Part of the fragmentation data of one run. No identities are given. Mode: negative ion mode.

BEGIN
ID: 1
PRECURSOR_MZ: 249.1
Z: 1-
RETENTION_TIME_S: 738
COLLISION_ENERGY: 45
Mass	abundance
129.7	847
140.2	883
151.2	886
166.8	911
209.6	1000
END

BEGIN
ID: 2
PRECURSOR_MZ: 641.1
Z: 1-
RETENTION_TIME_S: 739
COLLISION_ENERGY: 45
Mass	abundance
101.9	893
108.9	962
110.9	708
112.6	953
151.1	831
167.6	855
167.8	952
195.9	741
223.2	817
287.1	881
361.4	845
581.9	1000
END

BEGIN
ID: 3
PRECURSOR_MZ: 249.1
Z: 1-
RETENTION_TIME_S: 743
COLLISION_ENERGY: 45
Mass	abundance
111.3	999
111.5	939
114.6	892
139.1	840
144.5	785
227.6	920
249.1	1000
END

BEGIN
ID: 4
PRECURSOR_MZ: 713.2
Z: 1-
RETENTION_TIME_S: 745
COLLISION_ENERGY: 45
Mass	abundance
116.1	213
133.4	234
136.7	200
153.5	208
171.9	247
203.0	214
209.4	244
383.2	234
408.7	227
515.5	254
669.2	282
713.2	1000
END

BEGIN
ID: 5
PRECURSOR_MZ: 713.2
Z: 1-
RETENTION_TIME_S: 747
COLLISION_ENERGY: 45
Mass	abundance
105.5	201
123.6	264
141.2	218
156.4	226
200.6	292
206.7	284
224.8	238
250.2	269
254.2	302
264.4	312
344.5	249
386.0	227
400.9	363
408.9	277
432.2	237
433.9	268
467.6	285
524.0	271
586.6	278
669.2	402
670.2	420
713.2	1000
END

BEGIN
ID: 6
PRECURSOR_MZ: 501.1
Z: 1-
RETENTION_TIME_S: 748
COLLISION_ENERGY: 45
Mass	abundance
104.8	252
116.7	216
125.3	215
138.2	188
155.1	191
185.2	227
191.1	235
202.2	200
214.6	228
241.4	214
253.0	232
324.9	228
445.5	230
501.1	1000
END

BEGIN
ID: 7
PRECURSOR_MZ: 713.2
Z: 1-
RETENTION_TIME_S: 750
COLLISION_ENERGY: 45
Mass	abundance
111.3	229
144.5	271
161.9	196
177.9	242
212.0	198
246.1	206
293.4	269
303.0	235
325.1	209
462.1	207
615.2	212
669.2	348
713.2	1000
END

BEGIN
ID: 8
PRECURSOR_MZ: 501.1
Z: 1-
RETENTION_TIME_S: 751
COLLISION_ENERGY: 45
Mass	abundance
111.2	194
115.7	205
154.6	177
155.6	203
157.3	195
170.3	214
178.5	200
198.0	178
217.0	204
257.7	262
292.3	182
323.6	186
392.2	191
403.3	168
411.4	220
420.1	194
440.6	184
451.9	231
459.7	204
468.0	241
501.1	1000
END

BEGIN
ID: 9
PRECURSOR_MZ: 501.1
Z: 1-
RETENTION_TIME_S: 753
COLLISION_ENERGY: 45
Mass	abundance
100.1	229
102.9	224
107.9	219
112.2	215
118.3	225
123.8	201
126.0	230
158.3	234
162.1	252
242.0	257
370.9	220
409.2	224
501.1	1000
END

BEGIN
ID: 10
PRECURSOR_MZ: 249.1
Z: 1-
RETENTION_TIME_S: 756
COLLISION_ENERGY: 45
Mass	abundance
100.4	788
138.4	884
148.5	937
171.5	1000
173.9	877
200.4	928
END

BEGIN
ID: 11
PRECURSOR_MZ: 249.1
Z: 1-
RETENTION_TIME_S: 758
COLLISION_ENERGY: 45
Mass	abundance
100.8	469
102.5	553
111.3	533
112.3	456
134.8	478
139.2	451
140.3	469
151.5	459
153.6	536
160.4	534
163.4	551
168.2	451
180.6	530
204.3	555
215.5	450
249.2	1000
END

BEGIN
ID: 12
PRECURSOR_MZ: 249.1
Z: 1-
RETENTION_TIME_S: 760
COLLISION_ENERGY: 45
Mass	abundance
105.5	738
108.4	865
111.7	829
118.9	847
161.7	944
165.2	820
184.2	765
193.4	831
193.7	793
208.4	757
208.7	827
213.2	1000
238.4	722
END

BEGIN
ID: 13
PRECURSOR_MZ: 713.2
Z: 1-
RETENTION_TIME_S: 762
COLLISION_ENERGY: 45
Mass	abundance
105.2	187
116.7	182
117.0	218
126.9	215
126.9	195
203.5	226
248.1	195
310.6	225
382.0	199
586.3	187
669.2	482
670.2	213
674.9	182
713.2	1000
END

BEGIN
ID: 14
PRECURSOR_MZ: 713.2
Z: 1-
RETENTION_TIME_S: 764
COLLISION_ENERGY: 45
Mass	abundance
118.2	241
118.6	205
121.5	187
122.0	221
122.8	210
128.6	182
139.7	200
158.9	203
181.3	203
321.2	209
365.5	217
404.1	182
483.2	199
504.8	281
669.2	487
670.2	350
713.2	1000
END

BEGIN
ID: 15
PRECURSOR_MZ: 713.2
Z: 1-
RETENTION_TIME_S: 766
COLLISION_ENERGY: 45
Mass	abundance
105.5	196
108.0	159
111.7	179
119.0	179
127.8	177
135.7	177
137.2	181
141.3	185
142.3	193
144.6	180
170.0	168
180.8	166
206.0	223
214.6	197
228.0	169
260.0	177
283.4	193
316.6	197
317.2	164
489.6	159
686.0	212
713.2	1000
END

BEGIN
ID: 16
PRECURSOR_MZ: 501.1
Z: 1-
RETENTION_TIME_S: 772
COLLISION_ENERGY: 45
Mass	abundance
108.4	209
123.2	249
232.3	227
288.7	242
359.3	232
456.4	242
501.1	1000
END

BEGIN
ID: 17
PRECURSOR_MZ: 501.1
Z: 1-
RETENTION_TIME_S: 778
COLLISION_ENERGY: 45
Mass	abundance
113.7	402
128.7	329
134.8	268
143.6	299
173.2	312
192.7	360
212.6	303
216.9	341
273.3	398
294.0	302
297.5	404
343.8	331
374.3	296
386.0	295
459.9	308
501.1	1000
END

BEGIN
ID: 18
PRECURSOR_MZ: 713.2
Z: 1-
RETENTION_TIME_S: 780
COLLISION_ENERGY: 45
Mass	abundance
100.3	235
104.5	218
113.1	190
117.6	228
141.9	220
149.6	254
155.4	209
159.3	198
170.0	243
182.2	278
188.4	232
194.5	228
215.8	235
295.8	201
318.5	221
390.8	195
438.5	207
514.0	214
669.2	401
670.2	286
713.2	1000
END

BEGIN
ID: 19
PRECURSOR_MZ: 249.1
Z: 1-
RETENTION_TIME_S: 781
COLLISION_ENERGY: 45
Mass	abundance
124.6	754
129.6	877
135.3	833
167.6	1000
172.9	800
175.7	774
181.9	876
186.3	979
206.9	832
END

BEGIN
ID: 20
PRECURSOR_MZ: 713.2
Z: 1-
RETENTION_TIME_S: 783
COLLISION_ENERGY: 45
Mass	abundance
103.6	189
107.3	214
114.7	236
127.3	175
134.1	222
155.9	213
209.8	205
239.0	271
261.2	213
322.2	215
440.1	219
444.9	219
459.7	191
459.8	177
524.0	204
533.1	253
605.4	255
660.6	265
669.2	602
708.7	193
713.2	1000
END

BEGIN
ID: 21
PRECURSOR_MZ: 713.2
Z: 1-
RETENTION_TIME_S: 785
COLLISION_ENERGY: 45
Mass	abundance
104.0	204
108.0	214
113.6	296
143.7	230
178.3	250
198.3	250
272.3	220
373.0	228
380.9	233
387.3	246
408.3	202
412.3	228
467.7	201
612.7	288
669.2	382
670.2	299
713.2	1000
END

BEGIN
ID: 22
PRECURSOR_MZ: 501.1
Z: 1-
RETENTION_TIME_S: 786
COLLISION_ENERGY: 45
Mass	abundance
102.3	334
111.8	356
115.4	391
138.5	352
140.4	333
142.0	322
147.1	341
194.5	336
241.8	374
255.3	300
266.2	398
273.9	330
321.9	336
411.1	430
501.1	1000
END

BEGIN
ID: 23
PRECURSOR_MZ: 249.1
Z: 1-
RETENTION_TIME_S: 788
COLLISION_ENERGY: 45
Mass	abundance
104.8	883
110.0	1000
113.0	757
132.7	802
134.2	817
154.3	765
175.1	942
211.4	704
214.0	917
217.4	657
END

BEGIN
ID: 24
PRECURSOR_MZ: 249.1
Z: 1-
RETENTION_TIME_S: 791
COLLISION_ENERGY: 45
Mass	abundance
100.1	975
107.8	942
130.4	961
150.7	840
155.6	1000
END

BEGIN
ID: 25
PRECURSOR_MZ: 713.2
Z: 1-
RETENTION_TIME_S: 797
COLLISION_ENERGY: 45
Mass	abundance
105.9	210
106.4	193
113.6	227
118.9	214
176.7	199
189.7	215
409.6	244
417.4	184
565.9	209
669.2	446
670.2	251
713.2	1000
END

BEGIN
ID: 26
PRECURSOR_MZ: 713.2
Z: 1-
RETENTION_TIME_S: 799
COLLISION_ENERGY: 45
Mass	abundance
104.5	180
104.6	213
141.8	210
186.2	218
188.5	222
191.9	243
220.1	192
230.6	249
230.9	189
247.6	182
259.0	217
288.4	221
385.7	197
393.3	250
407.4	240
415.3	226
575.2	190
713.2	1000
END

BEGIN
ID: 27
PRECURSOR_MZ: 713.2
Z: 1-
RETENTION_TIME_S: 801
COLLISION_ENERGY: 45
Mass	abundance
111.1	202
115.5	218
148.3	148
153.4	167
236.1	181
257.5	163
285.1	162
379.2	204
413.9	195
504.1	186
669.2	421
713.2	1000
END

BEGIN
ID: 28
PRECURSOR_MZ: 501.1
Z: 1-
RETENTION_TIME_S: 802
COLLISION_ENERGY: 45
Mass	abundance
100.3	217
125.4	194
127.5	173
134.4	184
136.7	204
141.5	177
147.8	182
152.3	165
165.3	203
184.4	211
202.6	204
238.1	182
270.5	191
330.8	236
390.2	202
399.2	171
501.1	1000
END

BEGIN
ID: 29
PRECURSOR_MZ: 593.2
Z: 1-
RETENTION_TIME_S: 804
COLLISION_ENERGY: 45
Mass	abundance
109.7	247
111.2	236
112.3	241
120.8	255
171.4	302
184.4	281
250.1	257
264.6	292
364.8	274
367.5	253
368.4	229
368.4	229
427.6	276
591.0	235
593.2	1000
END

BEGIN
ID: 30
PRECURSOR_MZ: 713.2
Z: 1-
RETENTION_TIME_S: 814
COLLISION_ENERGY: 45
Mass	abundance
103.7	155
105.0	178
110.8	152
121.9	174
124.8	172
128.3	153
150.3	181
161.3	222
231.5	169
259.1	173
264.7	195
265.6	171
343.9	168
368.1	183
379.7	176
544.7	166
601.3	172
713.2	1000
END

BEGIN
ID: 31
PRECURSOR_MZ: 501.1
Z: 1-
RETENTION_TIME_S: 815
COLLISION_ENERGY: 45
Mass	abundance
100.7	300
114.0	269
115.3	281
119.7	280
119.8	338
122.1	255
127.8	271
140.2	306
142.1	294
155.1	330
168.5	315
184.3	271
230.8	284
289.7	313
296.3	275
336.0	296
340.0	288
354.3	271
365.2	261
397.0	276
489.3	278
501.1	1000
END

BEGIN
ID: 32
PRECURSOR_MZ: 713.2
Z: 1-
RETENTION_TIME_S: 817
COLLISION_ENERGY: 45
Mass	abundance
128.1	263
130.6	258
141.5	250
154.1	249
157.0	323
234.1	241
243.2	259
262.6	364
311.1	348
445.8	269
462.6	279
713.2	1000
END

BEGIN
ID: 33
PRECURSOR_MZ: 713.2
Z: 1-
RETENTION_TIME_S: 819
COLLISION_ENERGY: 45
Mass	abundance
101.6	252
104.8	217
110.7	243
125.6	262
157.8	258
158.9	256
176.1	279
188.8	246
200.2	271
207.0	254
211.8	278
272.5	259
306.9	266
355.8	246
533.7	301
546.1	268
556.8	230
587.5	245
641.1	254
651.2	285
713.2	1000
END

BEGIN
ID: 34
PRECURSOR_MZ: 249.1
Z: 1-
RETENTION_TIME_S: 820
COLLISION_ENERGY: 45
Mass	abundance
128.0	398
131.2	390
137.8	388
138.2	379
148.2	382
162.9	381
206.5	372
213.9	374
240.5	338
249.1	1000
END

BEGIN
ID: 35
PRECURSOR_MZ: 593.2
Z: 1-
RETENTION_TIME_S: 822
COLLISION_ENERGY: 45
Mass	abundance
104.1	409
128.5	443
134.1	393
136.3	360
155.9	341
160.8	333
162.5	358
212.7	335
296.4	359
301.7	331
317.2	370
334.0	414
348.9	501
362.9	364
376.3	344
572.6	403
593.2	1000
END

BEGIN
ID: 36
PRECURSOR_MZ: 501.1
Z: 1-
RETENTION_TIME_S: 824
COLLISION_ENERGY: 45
Mass	abundance
109.1	294
114.2	445
121.2	304
126.4	385
130.2	346
131.4	365
145.4	374
169.2	433
203.7	350
221.0	368
271.4	340
373.7	323
404.6	379
422.2	378
437.8	432
501.1	1000
END

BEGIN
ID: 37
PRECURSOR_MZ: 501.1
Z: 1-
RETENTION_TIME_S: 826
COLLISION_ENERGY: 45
Mass	abundance
101.9	346
149.3	307
154.3	333
160.2	351
187.2	299
189.2	324
189.9	345
190.0	336
294.0	355
304.9	301
328.3	364
356.5	303
421.0	381
425.1	307
425.4	352
427.4	338
476.9	282
501.1	1000
END

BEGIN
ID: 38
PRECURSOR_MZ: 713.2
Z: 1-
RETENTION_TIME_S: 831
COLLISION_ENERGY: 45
Mass	abundance
103.1	173
125.3	200
131.2	195
146.1	170
250.8	184
321.8	205
360.9	186
392.3	175
415.4	156
468.0	183
569.8	188
619.1	164
669.2	522
680.1	187
713.2	1000
END

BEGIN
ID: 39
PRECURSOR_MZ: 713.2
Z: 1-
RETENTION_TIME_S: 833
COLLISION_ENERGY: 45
Mass	abundance
116.1	205
126.3	199
132.7	234
152.4	237
185.0	210
235.9	256
288.9	246
290.1	231
291.7	210
438.0	225
569.2	268
669.2	621
713.2	1000
END

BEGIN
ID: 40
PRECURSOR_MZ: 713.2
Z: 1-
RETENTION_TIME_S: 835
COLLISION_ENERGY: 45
Mass	abundance
109.4	206
150.2	161
152.4	185
171.5	197
180.0	185
215.4	174
223.3	167
330.3	173
474.5	200
535.1	184
553.6	213
669.2	426
670.2	190
713.2	1000
END

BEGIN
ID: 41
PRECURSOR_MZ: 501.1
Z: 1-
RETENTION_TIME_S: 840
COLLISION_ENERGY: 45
Mass	abundance
103.0	135
110.5	138
111.2	142
171.4	171
190.6	183
193.6	164
204.2	136
219.8	234
246.2	176
258.3	159
264.8	165
394.8	171
443.5	169
501.1	1000
END

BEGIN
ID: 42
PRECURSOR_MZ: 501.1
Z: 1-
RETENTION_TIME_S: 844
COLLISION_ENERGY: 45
Mass	abundance
104.2	453
128.7	571
129.4	425
132.0	420
139.8	403
141.3	397
142.6	359
152.1	386
154.9	391
158.3	367
169.9	464
175.4	366
192.2	398
227.8	433
237.2	452
276.1	427
287.2	399
434.5	429
501.1	1000
END

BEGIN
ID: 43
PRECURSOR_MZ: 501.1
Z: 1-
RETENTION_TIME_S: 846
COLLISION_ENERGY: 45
Mass	abundance
120.9	250
122.9	298
132.0	217
135.8	233
149.2	230
172.7	229
176.4	210
181.6	291
191.5	268
194.8	284
208.3	275
277.3	233
292.4	214
327.5	248
377.0	251
421.5	238
465.3	277
501.1	1000
END

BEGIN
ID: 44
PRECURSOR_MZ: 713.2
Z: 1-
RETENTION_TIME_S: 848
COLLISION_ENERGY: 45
Mass	abundance
107.1	151
132.6	146
142.2	147
156.5	128
182.0	133
208.0	146
246.5	154
286.6	192
299.8	142
336.7	142
359.1	155
377.8	151
404.6	135
411.9	139
425.4	152
513.3	144
540.3	151
598.3	149
631.0	139
647.1	150
669.2	306
713.2	1000
END

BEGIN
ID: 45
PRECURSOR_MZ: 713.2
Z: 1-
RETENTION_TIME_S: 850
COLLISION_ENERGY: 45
Mass	abundance
106.0	232
155.3	325
156.0	253
166.9	299
175.2	269
175.6	283
192.6	277
223.3	242
245.5	287
330.8	275
334.2	293
344.7	273
360.7	247
461.0	300
560.4	283
669.2	587
713.2	1000
END

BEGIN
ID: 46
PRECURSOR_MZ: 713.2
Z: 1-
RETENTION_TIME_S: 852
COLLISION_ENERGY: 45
Mass	abundance
107.1	255
135.2	259
139.9	203
143.3	208
161.4	217
202.8	251
257.2	267
260.8	190
272.6	248
395.6	236
441.6	202
577.7	209
669.2	399
713.2	1000
END

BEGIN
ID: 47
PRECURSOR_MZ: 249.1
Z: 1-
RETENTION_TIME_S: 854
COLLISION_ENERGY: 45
Mass	abundance
151.5	1000
169.3	833
176.3	864
219.6	740
END

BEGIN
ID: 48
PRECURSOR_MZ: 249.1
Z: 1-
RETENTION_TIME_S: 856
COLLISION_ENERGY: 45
Mass	abundance
111.7	908
115.3	832
115.5	814
155.1	732
156.9	875
164.5	750
164.5	781
167.4	799
177.9	901
204.9	1000
206.4	951
END

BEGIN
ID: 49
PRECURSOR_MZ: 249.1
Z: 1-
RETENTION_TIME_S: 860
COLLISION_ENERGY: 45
Mass	abundance
109.4	469
114.8	548
125.1	501
143.9	553
163.9	489
216.6	468
222.8	542
249.2	1000
END

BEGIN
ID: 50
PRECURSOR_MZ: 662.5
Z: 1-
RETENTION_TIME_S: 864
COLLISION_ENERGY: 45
Mass	abundance
105.2	659
120.3	546
140.3	606
164.1	504
173.9	641
229.1	589
269.8	548
311.1	593
324.2	618
328.1	666
357.1	642
485.8	513
503.4	554
596.5	615
616.5	1000
662.5	745
END

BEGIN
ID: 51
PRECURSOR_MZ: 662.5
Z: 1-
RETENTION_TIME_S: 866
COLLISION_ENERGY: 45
Mass	abundance
101.1	703
115.4	708
120.0	804
130.0	797
153.8	711
178.2	750
188.0	917
192.7	696
193.6	781
207.6	1000
282.3	811
306.6	920
312.1	826
462.3	965
487.2	883
END

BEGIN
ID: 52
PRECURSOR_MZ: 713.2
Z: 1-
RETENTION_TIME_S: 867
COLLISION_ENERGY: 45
Mass	abundance
114.1	320
123.9	355
127.7	352
145.2	332
239.0	398
319.3	314
419.4	346
461.0	335
644.9	343
713.2	1000
END

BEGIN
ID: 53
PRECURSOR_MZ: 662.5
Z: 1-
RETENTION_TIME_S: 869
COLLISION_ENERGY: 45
Mass	abundance
100.1	918
123.1	738
128.9	922
149.1	846
154.1	816
226.6	802
231.4	821
292.1	908
309.1	933
311.6	985
390.6	977
415.6	881
558.5	722
576.5	1000
577.7	815
END

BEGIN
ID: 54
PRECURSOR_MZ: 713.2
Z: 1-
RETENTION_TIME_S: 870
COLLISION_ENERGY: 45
Mass	abundance
114.8	210
130.9	195
167.9	205
204.4	234
216.9	215
380.8	221
602.4	198
635.4	186
669.2	434
670.2	242
713.2	1000
END

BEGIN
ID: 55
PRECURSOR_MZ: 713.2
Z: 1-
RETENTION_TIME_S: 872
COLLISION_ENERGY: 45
Mass	abundance
101.7	193
118.0	201
128.0	207
142.9	187
170.6	193
181.2	179
197.8	237
229.5	203
348.7	206
458.5	210
519.2	200
669.2	264
692.8	194
713.2	1000
END

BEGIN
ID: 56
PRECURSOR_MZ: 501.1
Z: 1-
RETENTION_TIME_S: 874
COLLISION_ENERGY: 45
Mass	abundance
109.2	230
109.6	235
116.4	257
136.9	273
165.4	223
215.5	217
218.6	238
282.3	281
370.2	221
430.1	250
466.4	303
470.0	244
483.4	240
501.1	1000
END

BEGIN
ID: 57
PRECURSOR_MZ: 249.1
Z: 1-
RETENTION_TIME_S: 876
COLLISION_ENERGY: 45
Mass	abundance
109.5	357
117.0	367
121.8	397
127.2	339
150.6	378
154.7	376
156.3	328
169.8	414
186.8	398
210.1	349
236.4	349
249.2	1000
END

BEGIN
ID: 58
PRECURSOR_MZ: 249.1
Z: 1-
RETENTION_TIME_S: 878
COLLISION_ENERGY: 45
Mass	abundance
101.7	873
103.4	721
113.0	914
123.5	827
126.0	823
128.1	812
128.3	737
156.4	746
163.2	772
184.7	797
188.4	1000
189.7	899
217.3	714
233.8	770
END

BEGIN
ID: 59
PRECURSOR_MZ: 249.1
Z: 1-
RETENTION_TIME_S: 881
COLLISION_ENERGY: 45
Mass	abundance
102.5	749
115.2	904
121.5	866
124.6	790
132.2	857
134.2	770
135.1	1000
139.7	821
147.2	804
163.0	840
181.2	879
189.1	983
231.4	754
END

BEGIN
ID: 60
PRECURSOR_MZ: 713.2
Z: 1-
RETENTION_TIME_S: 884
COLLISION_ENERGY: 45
Mass	abundance
111.0	193
122.6	205
128.3	187
132.1	192
133.0	191
149.5	178
153.8	165
164.6	182
281.8	165
415.5	165
417.9	173
434.6	177
533.7	172
579.9	182
608.5	170
669.2	435
713.2	1000
END

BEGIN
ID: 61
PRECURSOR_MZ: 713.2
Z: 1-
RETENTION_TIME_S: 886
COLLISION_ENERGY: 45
Mass	abundance
122.6	180
124.5	158
126.1	144
144.3	152
155.9	176
156.2	134
170.1	148
183.9	159
198.0	155
226.1	122
253.5	142
502.9	150
613.5	184
669.2	342
713.2	1000
END

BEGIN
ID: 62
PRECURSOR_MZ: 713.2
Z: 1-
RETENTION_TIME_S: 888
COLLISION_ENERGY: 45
Mass	abundance
109.8	183
124.2	163
160.3	167
181.1	166
197.5	187
231.4	154
258.9	177
341.1	183
516.0	165
669.2	370
713.2	1000
END

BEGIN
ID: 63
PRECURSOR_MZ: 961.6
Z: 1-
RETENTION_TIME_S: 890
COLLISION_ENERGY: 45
Mass	abundance
102.5	751
103.5	751
106.4	825
117.3	685
125.3	769
129.4	683
134.1	798
137.8	714
141.7	766
154.1	793
200.0	904
229.2	773
289.8	807
350.1	685
402.9	710
438.4	923
471.1	911
594.9	913
693.8	1000
729.0	705
730.9	996
889.1	862
END

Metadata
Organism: Hevea guianensis
Acquired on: Thermo LTQ XL
Study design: Latex lipidomes of six Hevea species and varieties were compared to find lipid differences that may underlie latex properties. H. brasiliensis was compared with related Hevea species, using three biological replicates per sample.
Material: latex
Method: negative mode, reversed phase C18
This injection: chromatography: Reversed phase; CERI L-column3 C18 Metal-Free column (100 x 2mm, 2µm)
Dataset: Comprehensive lipidomic analysis of six Hevea species and varieties related to latex biosynthesis
Repository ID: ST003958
